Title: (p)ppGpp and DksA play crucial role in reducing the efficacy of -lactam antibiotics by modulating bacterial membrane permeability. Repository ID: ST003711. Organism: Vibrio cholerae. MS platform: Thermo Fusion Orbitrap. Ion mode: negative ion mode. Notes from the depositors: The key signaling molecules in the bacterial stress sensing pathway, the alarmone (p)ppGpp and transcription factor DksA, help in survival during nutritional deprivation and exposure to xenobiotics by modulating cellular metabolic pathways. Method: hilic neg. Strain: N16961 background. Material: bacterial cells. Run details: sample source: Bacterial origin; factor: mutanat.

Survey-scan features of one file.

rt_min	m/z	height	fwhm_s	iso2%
4.28	410.6242	1.6e4	48	-
4.28	213.0172	1.2e4	99	-
4.28	300.8693	1.2e4	55	-
4.28	486.5542	8.8e3	51	-
4.28	634.4194	7.9e3	37	-
4.28	766.3103	7.3e3	28	-
4.28	278.0551	7.2e3	25	-
4.28	493.6046	6.8e3	28	-
4.28	676.4044	6.7e3	25	-
4.28	114.9339	5.9e3	50	-
4.28	970.1378	5.8e3	21	-
4.28	502.6566	5.5e3	23	-
4.28	182.9968	5.4e3	12	-
4.28	213.8798	5.2e3	21	-
4.28	621.5529	5.2e3	12	-
4.28	992.1032	5.0e3	21	-
4.28	316.7284	4.8e3	32	-
4.28	637.5271	4.7e3	28	-
4.31	408.6269	2.9e4	48	-
4.31	484.5568	2.0e4	44	-
4.31	688.3835	1.5e4	34	-
4.31	706.3547	1.4e4	39	-
4.31	542.5152	1.2e4	46	-
4.31	194.9968	1.1e4	19	-
4.31	704.3573	1.1e4	37	-
4.31	538.5206	1.1e4	41	-
4.31	632.4222	1.1e4	43	-
4.31	242.0784	1.0e4	30	-
4.31	560.4867	9.0e3	43	-
4.31	672.4102	7.6e3	41	-
4.31	412.6216	6.6e3	43	-
4.31	694.3754	6.0e3	32	-
4.31	695.4855	5.3e3	25	-
4.31	173.0042	5.2e3	19	-
4.31	145.9496	5.2e3	25	-
4.31	287.7808	5.1e3	16	-
4.31	267.2331	5.0e3	50	-
4.31	127.0147	5.0e3	30	-
4.31	356.7415	4.9e3	23	-
4.31	370.2350	4.7e3	14	-
